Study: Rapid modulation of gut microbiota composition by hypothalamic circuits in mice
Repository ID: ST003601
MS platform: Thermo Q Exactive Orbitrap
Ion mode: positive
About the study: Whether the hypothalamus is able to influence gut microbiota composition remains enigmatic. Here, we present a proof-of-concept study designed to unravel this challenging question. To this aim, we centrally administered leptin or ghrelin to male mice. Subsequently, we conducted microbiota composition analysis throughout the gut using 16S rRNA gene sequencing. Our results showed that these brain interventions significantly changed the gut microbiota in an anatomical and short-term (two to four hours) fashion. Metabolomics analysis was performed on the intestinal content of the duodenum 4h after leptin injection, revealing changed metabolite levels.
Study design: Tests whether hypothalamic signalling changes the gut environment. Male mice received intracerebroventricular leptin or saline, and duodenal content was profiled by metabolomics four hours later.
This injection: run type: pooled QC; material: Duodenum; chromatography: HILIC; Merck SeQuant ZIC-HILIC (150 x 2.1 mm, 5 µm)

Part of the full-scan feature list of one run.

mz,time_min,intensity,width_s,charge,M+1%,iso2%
385.2726,2.19,4.9e4,20,-,-,-
117.1022,2.19,3.7e4,39,-,-,-
478.2638,2.19,3.5e4,20,-,-,-
156.1383,2.19,3.2e4,65,-,-,-
597.3059,2.24,3.4e5,20,1,28,-
526.3233,2.24,3.3e5,13,-,-,-
429.2339,2.24,6.6e4,29,-,-,-
148.0968,2.24,6.5e4,43,-,-,-
166.0975,2.24,4.6e4,114,-,-,-
409.3135,2.24,4.5e4,114,-,-,-
288.1550,2.24,3.8e4,20,-,-,-
534.3465,2.24,3.8e4,13,-,-,-
141.1022,2.30,4.1e5,23,-,-,-
332.1811,2.30,3.5e5,20,-,-,-
320.1270,2.30,3.5e5,10,-,-,-
250.0931,2.30,2.9e5,13,-,-,-
361.1965,2.30,2.3e5,13,-,-,-
329.1526,2.30,1.9e5,13,-,-,-
226.1183,2.30,1.6e5,16,-,-,-
364.1864,2.30,9.1e4,30,-,-,-
158.0964,2.30,8.8e4,39,-,-,-
420.3314,2.30,3.3e4,16,-,-,-
413.2754,2.35,7.9e5,13,1,22,-
217.1182,2.35,6.9e5,13,-,-,-
836.5431,2.35,6.1e5,16,1,50,-
496.3121,2.35,2.9e5,16,1,28,-
261.1442,2.35,2.0e5,13,-,-,-
175.1481,2.35,1.9e5,10,-,-,-
277.0850,2.35,1.4e5,23,-,-,-
95.0635,2.35,5.3e4,49,-,-,-
314.1707,2.35,5.2e4,16,-,-,-
357.2128,2.40,5.9e5,20,1,16,-
427.2548,2.40,4.4e5,16,1,22,-
248.1139,2.40,3.9e5,13,-,-,-
272.1602,2.40,2.6e5,33,-,-,-
162.0760,2.40,2.1e5,10,-,-,-
392.1913,2.40,1.7e5,13,-,-,-
445.2654,2.40,1.6e5,16,-,-,-
650.3891,2.40,1.3e5,13,-,-,-
482.3296,2.40,1.2e5,23,1,32,-
176.0917,2.40,8.9e4,13,-,-,-
234.0793,2.40,7.9e4,20,-,-,-
583.2907,2.40,7.6e4,16,-,-,-
366.1756,2.40,7.4e4,16,-,-,-
448.2534,2.40,7.1e4,20,-,-,-
374.1628,2.40,6.4e4,20,-,-,-
394.1963,2.40,5.3e4,16,-,-,-
457.2658,2.40,3.8e4,16,-,-,-
514.3231,2.40,3.7e4,23,-,-,-
165.1023,2.40,3.5e4,49,-,-,-
144.0807,2.40,3.0e4,26,-,-,-
399.2598,2.46,7.5e5,16,1,19,-
359.1919,2.46,7.3e5,13,1,17,-
180.0879,2.46,4.7e5,13,-,-,-
258.1446,2.46,3.6e5,16,-,-,-
371.2285,2.46,3.0e5,23,1,16,-
161.0920,2.46,2.9e5,16,-,-,-
87.0634,2.46,2.5e5,23,-,-,-
486.2919,2.46,2.4e5,13,-,-,-
376.2185,2.46,2.1e5,10,-,-,-
480.2777,2.46,2.0e5,20,1,22,-
544.3132,2.46,1.2e5,20,1,38,-
304.1322,2.46,1.1e5,10,-,-,-
450.2693,2.46,9.9e4,20,-,-,-
812.5429,2.46,7.9e4,13,-,-,-
564.3583,2.46,4.5e4,43,-,-,-
228.1341,2.46,3.4e4,16,-,-,-
123.0854,2.51,8.9e5,10,-,-,-
256.1289,2.51,4.9e5,16,-,-,-
83.0579,2.51,3.9e5,36,-,-,-
185.0919,2.51,1.7e5,16,-,-,-
388.1532,2.51,1.2e5,13,-,-,-
223.1691,2.51,1.0e5,23,-,-,-
540.3389,2.51,9.5e4,20,-,-,-
573.3565,2.51,7.4e4,13,-,-,-
99.0553,2.51,2.9e4,33,-,-,-
529.2942,2.57,8.7e5,13,1,26,-
147.0764,2.57,3.9e5,13,-,-,-
788.5431,2.57,2.9e5,16,1,45,-
484.3129,2.57,2.7e5,13,-,-,-
434.2379,2.57,1.8e5,13,-,-,-
790.5586,2.57,1.6e5,16,1,38,-
524.3439,2.57,1.5e5,13,-,-,-
284.1602,2.57,8.3e4,16,-,-,-
337.2729,2.57,7.1e4,26,-,-,-
346.1431,2.57,6.0e4,13,-,-,-
770.5691,2.57,5.8e4,16,-,-,-
792.5704,2.57,5.2e4,13,-,-,-
385.2076,2.57,4.7e4,13,-,-,-
199.1805,2.57,4.3e4,33,-,-,-
500.2851,2.57,3.0e4,23,-,-,-
403.2184,2.62,1.2e6,13,1,18,-
224.0836,2.62,1.0e6,13,1,13,34
276.1010,2.62,3.2e5,16,-,-,-
321.1112,2.62,3.2e5,13,-,-,-
512.3076,2.62,2.9e5,16,-,-,-
202.1073,2.62,1.4e5,33,-,-,-
226.1436,2.62,1.3e5,16,-,-,-
442.2654,2.62,1.2e5,26,-,-,-
420.2457,2.62,1.2e5,10,-,-,-
